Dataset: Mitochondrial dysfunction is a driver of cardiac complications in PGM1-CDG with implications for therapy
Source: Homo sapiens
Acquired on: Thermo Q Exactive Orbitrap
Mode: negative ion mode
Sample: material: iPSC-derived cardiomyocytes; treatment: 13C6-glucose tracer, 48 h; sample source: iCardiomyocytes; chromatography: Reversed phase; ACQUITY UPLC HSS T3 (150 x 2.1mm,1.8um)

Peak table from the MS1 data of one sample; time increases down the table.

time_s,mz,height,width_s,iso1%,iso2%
913,158.119,4.4e6,79,-,-
913,132.924,3.7e6,80,-,-
913,147.030,3.0e6,44,-,-
913,108.996,1.4e6,62,-,-
913,178.973,5.4e5,50,-,-
913,103.040,5.0e6,87,-,-
914,145.087,1.4e7,5,-,-
916,176.101,6.2e5,36,-,-
916,227.090,5.2e5,33,-,-
917,145.087,1.6e7,12,-,-
918,161.082,7.1e5,44,-,-
920,175.098,7.7e6,29,-,-
920,130.944,1.2e7,6,-,-
921,352.158,5.9e5,37,-,-
924,130.944,1.1e7,4,-,-
924,119.035,5.4e6,15,-,-
924,165.019,5.0e5,21,-,-
925,143.035,9.1e6,5,-,-
927,143.035,1.2e7,11,-,-
927,175.098,5.7e6,2,-,-
928,130.944,1.2e7,3,-,-
928,186.114,1.3e6,38,9,-
930,145.087,1.5e7,4,-,-
932,175.016,1.3e6,6,-,-
934,145.087,1.6e7,7,8,1
935,175.016,1.6e6,3,-,-
936,130.023,5.8e5,19,-,-
937,177.023,6.6e5,16,-,-
938,173.009,7.0e6,22,8,-
938,129.020,2.4e6,24,-,-
938,85.030,8.4e5,79,14,-
939,143.035,1.3e7,9,6,-
939,200.093,3.6e6,28,-,-
940,208.134,2.8e6,100,-,-
940,193.026,2.0e6,5,-,-
941,99.045,3.3e6,29,6,-
941,210.150,7.0e5,70,17,-
942,195.033,1.3e6,5,-,-
943,426.022,1.1e6,22,13,-
945,143.035,9.3e6,4,-,-
945,130.944,1.1e7,2,-,-
946,431.039,1.1e6,22,29,12
947,345.008,8.2e6,18,-,-
947,344.005,7.3e5,17,-,-
947,197.040,5.4e5,4,-,-
948,133.014,6.7e6,26,-,-
948,119.035,6.1e6,24,-,-
948,194.030,3.0e6,4,-,-
948,338.988,6.2e5,20,-,-
948,132.924,3.7e6,25,-,-
948,366.990,1.1e6,26,-,-
948,184.098,5.9e5,117,-,-
949,196.037,4.4e6,5,-,-
950,195.033,8.7e6,5,-,-
951,99.082,6.1e5,71,-,-
953,130.944,9.7e6,3,-,-
955,195.033,1.6e7,4,-,-
955,194.030,1.0e7,6,-,-
957,286.239,5.0e5,57,-,-
957,196.037,1.1e7,8,3,2
957,113.016,1.5e6,19,-,-
957,112.012,1.3e6,21,-,-
957,115.022,5.8e5,20,-,-
958,197.040,2.9e6,21,7,-
958,111.009,2.7e6,22,-,-
958,114.019,8.2e5,19,-,-
959,268.119,6.5e6,30,14,-
960,141.017,1.5e7,3,-,-
963,121.030,7.1e6,35,-,-
965,122.033,5.7e5,24,-,-
966,155.002,4.1e6,29,-,-
966,175.061,1.4e7,24,-,-
968,176.065,1.0e6,23,-,-
968,132.924,3.2e6,9,-,-
970,116.929,1.7e7,3,-,-
970,100.934,5.5e6,88,-,-
970,141.017,1.6e7,17,-,-
970,170.119,2.4e6,136,-,-
975,130.944,1.3e7,3,-,-
975,100.934,5.5e6,7,-,-
975,132.924,3.5e6,8,-,-
975,172.098,3.2e6,43,8,-
978,119.035,4.7e6,5,-,-
981,141.017,1.5e7,22,-,-
981,133.014,5.8e6,31,-,-
981,119.035,5.1e6,5,-,-
981,132.924,3.9e6,20,-,-
981,194.030,2.0e6,8,-,-
981,131.071,1.7e6,48,-,-
982,130.944,1.3e7,8,-,-
984,119.035,4.9e6,4,-,-
985,100.934,5.8e6,3,-,-
985,159.103,6.8e6,9,-,-
987,100.934,5.9e6,3,-,-
987,151.040,1.2e6,21,-,-
991,116.921,3.3e6,5,-,-
991,159.103,1.5e7,4,-,-
992,130.944,1.4e7,13,-,-
992,119.035,4.9e6,9,-,-
994,100.934,6.2e6,4,-,-
994,270.135,1.8e6,54,14,-
998,100.934,6.5e6,5,-,-
1001,155.072,9.9e6,7,-,-
1001,132.924,4.0e6,15,-,-
1001,198.114,1.7e6,73,-,-
1002,119.035,5.3e6,5,-,-
1002,100.934,6.2e6,5,-,-
1005,119.035,4.0e6,2,-,-
1005,157.087,9.5e6,44,9,-
1005,180.103,5.5e5,67,-,-
1006,187.098,3.9e6,78,10,-
1006,99.926,2.3e6,82,-,-
1006,214.145,5.9e5,73,-,-
1007,130.944,1.4e7,86,-,-
1007,119.035,4.6e6,4,-,-
1009,369.275,5.4e5,27,-,-
1009,352.158,9.5e5,79,14,-
1011,100.934,6.1e6,5,-,-
1015,141.017,1.2e7,15,-,-
1015,132.924,3.8e6,3,-,-
1015,159.030,1.9e6,36,6,-
1016,224.129,7.8e5,45,-,-
1016,155.072,1.1e7,4,9,-
1018,288.181,2.2e6,104,-,-
1018,132.924,3.8e6,10,-,-
1018,192.067,3.3e6,17,11,-
1018,111.082,3.1e6,34,7,-
1018,205.035,1.2e6,21,9,-
1019,141.017,1.2e7,5,-,-
1019,129.056,6.0e6,6,-,-
1019,258.134,6.8e5,79,-,-
1020,100.934,6.0e6,9,-,-
1020,241.106,8.2e5,35,-,-
1021,160.106,5.0e6,36,4,-
1023,129.056,1.3e7,4,-,-
1026,168.103,7.2e5,54,12,-
1026,141.017,1.2e7,9,-,-
1027,119.035,5.3e6,20,-,-
1031,119.035,4.8e6,3,-,-
1034,141.017,1.2e7,5,-,-
1034,100.934,6.1e6,4,-,-
1034,132.924,4.1e6,27,-,-
1036,100.934,6.1e6,13,-,-
1037,172.991,1.4e6,17,7,-
1040,141.017,1.1e7,3,-,-
1041,203.002,5.2e5,17,-,-
1041,130.059,5.5e6,22,10,-
1041,119.035,5.0e6,7,-,-
1041,133.014,4.5e6,5,-,-
1041,143.108,2.9e6,72,-,-
1041,211.059,1.0e6,20,9,-
1044,141.017,9.7e6,2,-,-
1045,119.035,5.1e6,4,-,-
1045,129.058,4.7e5,5,-,-
1047,133.014,4.8e6,6,-,-
1048,145.087,1.1e7,19,-,-
1049,141.017,1.0e7,2,-,-
1050,100.934,5.8e6,4,-,-
1053,145.087,1.2e7,16,8,-
1053,119.035,5.1e6,3,-,-
1055,141.017,1.1e7,5,-,-
1055,100.934,6.1e6,4,-,-
1055,132.924,3.9e6,8,-,-
1055,116.921,3.6e6,18,-,-
1055,144.067,3.3e6,36,-,-
1057,165.019,1.3e6,24,-,-
1057,289.068,4.6e5,19,14,-
1059,116.929,1.6e7,3,-,-
1059,100.934,6.1e6,19,-,-
1061,133.014,5.2e6,26,-,-
1061,119.035,4.8e6,10,-,-
1061,132.924,3.6e6,9,-,-
1061,286.129,1.4e6,47,14,-
1062,99.926,2.3e6,81,-,-
1062,142.124,1.4e6,190,-,-
1062,129.020,6.0e5,43,-,-
1064,141.017,1.0e7,2,-,-
1064,303.083,3.5e6,19,18,-
1064,305.090,2.2e6,18,30,-
1064,481.978,6.6e5,26,-,-
1064,325.065,6.5e5,19,22,-
1065,307.096,8.6e5,19,-,-
1068,193.026,1.2e6,78,-,-
1069,141.017,1.1e7,6,-,-
1071,132.924,3.3e6,3,-,-
1072,119.035,5.3e6,13,-,-
1072,487.979,7.2e5,31,-,-
1074,132.924,3.6e6,4,-,-
1076,482.962,6.2e5,30,12,-
1076,167.035,8.2e6,20,9,-
1076,157.051,3.0e6,29,8,-
1077,170.082,9.2e6,22,9,-
1077,133.014,4.7e6,3,-,-
1077,132.924,3.3e6,3,-,-
1077,175.098,3.2e6,18,-,-
1077,113.061,9.0e5,29,-,-
1079,100.934,5.7e6,10,-,-
1082,87.045,1.6e7,2,-,-
1082,130.059,4.6e6,22,3,-
1083,175.098,4.1e6,6,-,-
